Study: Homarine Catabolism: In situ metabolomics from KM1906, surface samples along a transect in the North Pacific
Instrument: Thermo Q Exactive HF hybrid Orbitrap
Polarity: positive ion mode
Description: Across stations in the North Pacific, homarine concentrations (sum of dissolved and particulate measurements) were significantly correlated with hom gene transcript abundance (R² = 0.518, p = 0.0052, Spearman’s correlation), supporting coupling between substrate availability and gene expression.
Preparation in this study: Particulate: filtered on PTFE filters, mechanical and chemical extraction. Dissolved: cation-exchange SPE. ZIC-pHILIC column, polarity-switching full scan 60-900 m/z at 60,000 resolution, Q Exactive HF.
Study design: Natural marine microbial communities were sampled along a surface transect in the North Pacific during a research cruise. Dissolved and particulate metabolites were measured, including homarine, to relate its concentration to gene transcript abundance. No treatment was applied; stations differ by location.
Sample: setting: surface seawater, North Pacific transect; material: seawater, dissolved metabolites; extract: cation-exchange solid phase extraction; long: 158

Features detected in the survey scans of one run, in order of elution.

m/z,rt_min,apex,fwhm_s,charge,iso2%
100.040,20.62,2.0e4,30,-,-
127.112,20.62,2.0e4,7,-,-
230.140,20.62,2.0e4,12,-,-
239.932,20.62,1.8e4,31,-,-
85.077,20.65,4.4e4,7,-,-
149.117,20.65,2.2e4,26,-,-
122.060,20.65,2.1e4,23,-,-
195.975,20.65,2.0e4,29,-,-
376.938,20.65,1.8e4,16,-,-
506.853,20.65,1.5e4,8,-,-
84.045,20.65,1.5e4,6,-,-
208.935,20.66,3.6e4,107,-,-
124.043,20.66,2.8e4,8,-,-
135.067,20.66,2.6e4,11,-,-
279.903,20.66,1.8e4,58,-,-
193.095,20.66,1.5e4,13,-,-
221.017,20.68,2.0e4,32,-,-
173.081,20.68,1.7e4,18,-,-
298.902,20.68,1.7e4,20,-,-
170.096,20.68,1.7e4,8,-,-
356.881,20.69,3.9e4,51,-,-
124.041,20.69,3.4e4,23,-,-
333.056,20.69,2.8e4,12,-,-
200.969,20.69,2.3e4,45,-,-
73.077,20.69,2.1e4,24,-,-
108.081,20.69,1.9e4,21,-,-
197.154,20.69,1.6e4,28,-,-
232.912,20.69,1.6e4,8,-,-
156.102,20.69,1.5e4,16,-,-
124.051,20.71,3.1e4,15,-,-
380.859,20.71,2.5e4,69,-,-
227.284,20.71,2.2e4,27,-,-
164.971,20.71,2.0e4,79,-,-
258.917,20.71,2.0e4,5,-,-
67.042,20.71,1.6e4,16,-,-
252.145,20.72,1.7e4,8,-,-
424.264,20.72,1.6e4,7,-,-
131.163,20.72,1.5e4,7,-,-
265.178,20.72,1.5e4,10,-,-
182.027,20.72,1.5e4,12,-,-
302.882,20.74,1.9e4,27,-,-
280.911,20.74,1.6e4,11,-,-
275.928,20.77,3.2e4,107,-,-
130.933,20.77,1.7e4,37,-,-
159.149,20.78,1.9e4,27,-,-
111.117,20.78,1.7e4,29,-,-
397.916,20.80,2.3e4,49,-,-
236.898,20.80,2.1e4,174,-,-
139.076,20.80,1.9e4,63,-,-
300.977,20.80,1.7e4,27,-,-
124.004,20.82,1.8e4,8,-,-
216.160,20.82,1.7e4,74,-,-
154.086,20.82,1.6e4,7,-,-
150.092,20.82,1.5e4,11,-,-
188.128,20.83,1.9e4,180,-,-
506.853,20.83,1.5e4,6,-,-
419.894,20.83,1.5e4,16,-,-
233.968,20.85,2.0e4,123,-,-
230.141,20.85,1.6e4,10,-,-
265.178,20.85,1.5e4,6,-,-
141.051,20.86,6.3e4,57,-,-
256.984,20.86,2.5e4,136,-,-
93.070,20.86,1.9e4,13,-,-
215.164,20.86,1.7e4,18,-,-
255.116,20.86,1.5e4,8,-,-
261.121,20.88,1.6e4,9,-,-
479.863,20.88,1.5e4,26,-,-
178.903,20.89,1.9e4,43,-,-
211.062,20.89,1.9e4,32,-,-
72.045,20.91,1.9e4,28,-,-
462.147,20.92,2.2e4,78,-,-
352.922,20.92,2.1e4,129,-,-
210.197,20.94,1.6e4,8,-,-
294.973,20.95,2.0e4,20,-,-
302.882,20.95,1.6e4,12,-,-
127.112,20.95,1.5e4,20,-,-
447.926,20.95,1.5e4,41,-,-
75.094,20.95,1.5e4,17,-,-
280.984,20.97,2.3e4,35,-,-
227.286,20.97,1.8e4,13,-,-
298.910,20.97,1.6e4,4,-,-
91.030,20.97,1.5e4,6,-,-
274.994,20.99,1.8e4,26,-,-
447.347,20.99,1.6e4,19,-,-
230.175,20.99,1.6e4,7,-,-
195.122,20.99,1.5e4,38,-,-
454.879,20.99,1.5e4,8,-,-
94.046,21.00,2.7e4,9,-,-
237.076,21.02,2.2e4,39,-,-
173.081,21.02,1.8e4,4,-,-
258.916,21.03,1.7e4,6,-,-
111.040,21.03,1.5e4,6,-,-
378.875,21.05,2.0e4,12,-,-
88.022,21.05,1.6e4,18,-,-
202.144,21.05,1.5e4,23,-,-
166.050,21.05,1.5e4,31,-,-
105.045,21.06,4.8e4,47,-,-
399.891,21.06,4.6e4,33,-,-
318.939,21.06,4.2e4,14,-,-
313.984,21.06,2.8e4,88,-,-
266.915,21.06,2.0e4,20,-,-
122.970,21.06,1.6e4,27,-,-
220.920,21.06,1.6e4,13,-,-
169.086,21.08,1.9e4,34,-,-
143.049,21.08,1.7e4,22,-,-
198.944,21.08,1.6e4,5,-,-
335.979,21.08,1.6e4,19,-,-
123.007,21.08,1.6e4,15,-,-
124.041,21.09,3.0e4,24,-,-
115.076,21.09,2.2e4,134,-,-
336.326,21.09,1.9e4,25,-,-
212.212,21.09,1.7e4,26,-,-
136.076,21.09,1.5e4,7,-,-
274.274,21.09,1.5e4,12,-,-
128.093,21.09,1.5e4,31,-,-
209.154,21.09,1.5e4,32,-,-
401.888,21.11,4.0e4,17,-,-
482.837,21.11,1.9e4,66,-,-
322.868,21.11,1.8e4,25,-,-
404.859,21.11,1.6e4,11,-,-
124.051,21.12,3.1e4,16,-,-
124.043,21.12,2.0e4,16,-,-
479.863,21.12,1.9e4,11,-,-
215.164,21.12,1.8e4,13,-,-
170.118,21.12,1.6e4,17,-,-
280.911,21.12,1.5e4,5,-,-
100.040,21.14,2.1e4,27,-,-
257.968,21.14,2.0e4,21,-,-
222.966,21.15,1.9e4,17,-,-
338.860,21.15,1.6e4,10,-,-
298.910,21.15,1.6e4,8,-,-
129.091,21.15,1.5e4,18,-,-
183.940,21.15,1.5e4,19,-,-
358.842,21.17,2.0e4,6,-,-
411.057,21.17,1.7e4,13,-,-
185.941,21.17,1.6e4,18,-,-
251.978,21.17,1.6e4,12,-,-
102.055,21.17,1.5e4,19,-,-
354.994,21.19,2.3e4,22,-,-
125.096,21.20,1.6e4,65,-,-
416.374,21.20,1.5e4,17,-,-
181.939,21.22,4.6e4,27,-,-
124.050,21.23,2.7e4,6,-,-
82.014,21.23,2.3e4,75,-,-
208.939,21.23,1.7e4,10,-,-
73.077,21.23,1.6e4,16,-,-
239.128,21.25,2.1e4,48,-,-
414.837,21.26,2.0e4,13,-,-
419.894,21.26,1.8e4,21,-,-
340.268,21.26,1.7e4,68,-,-
96.056,21.28,6.4e4,18,-,-
85.052,21.28,5.4e4,6,-,-
159.022,21.28,4.8e4,9,-,-
69.045,21.28,4.4e4,12,-,-
120.056,21.28,4.3e4,16,-,-
137.057,21.28,3.3e4,5,-,-
124.051,21.28,3.2e4,9,-,-
213.078,21.28,2.5e4,20,-,-
336.860,21.28,2.5e4,24,-,-
109.077,21.28,2.2e4,32,-,-
108.056,21.28,1.9e4,6,-,-
105.070,21.28,1.8e4,26,-,-
274.122,21.28,1.8e4,10,-,-
121.051,21.28,1.7e4,6,-,-
212.165,21.28,1.6e4,19,-,-
75.094,21.28,1.5e4,28,-,-
97.051,21.29,2.9e4,6,-,-
144.081,21.29,2.5e4,10,-,-
107.061,21.29,2.4e4,18,-,-
170.154,21.29,1.8e4,47,-,-
279.903,21.29,1.8e4,42,-,-
399.028,21.29,1.6e4,32,-,-
412.889,21.29,1.6e4,22,-,-
123.056,21.31,4.2e4,21,-,-
108.081,21.31,1.9e4,8,-,-
302.882,21.31,1.5e4,20,-,-
259.917,21.32,2.4e4,25,-,-
86.097,21.32,1.9e4,34,-,-
420.333,21.32,1.6e4,44,-,-
124.004,21.32,1.6e4,19,-,-
109.065,21.32,1.6e4,32,-,-
124.041,21.34,2.4e4,16,-,-
321.914,21.34,1.7e4,8,-,-
294.973,21.34,1.6e4,6,-,-
179.011,21.34,1.6e4,26,-,-
356.280,21.34,1.5e4,7,-,-
447.347,21.36,1.5e4,15,-,-
233.123,21.37,2.2e4,26,-,-
185.117,21.37,2.2e4,127,-,-
148.112,21.37,1.7e4,50,-,-
150.092,21.37,1.7e4,24,-,-
127.112,21.37,1.6e4,12,-,-
287.179,21.37,1.5e4,11,-,-
159.149,21.37,1.5e4,23,-,-
440.876,21.37,1.5e4,12,-,-
157.086,21.37,1.5e4,8,-,-
376.938,21.39,1.9e4,13,-,-
99.075,21.39,1.5e4,40,-,-
70.041,21.40,2.3e4,31,-,-
298.910,21.40,2.0e4,26,-,-
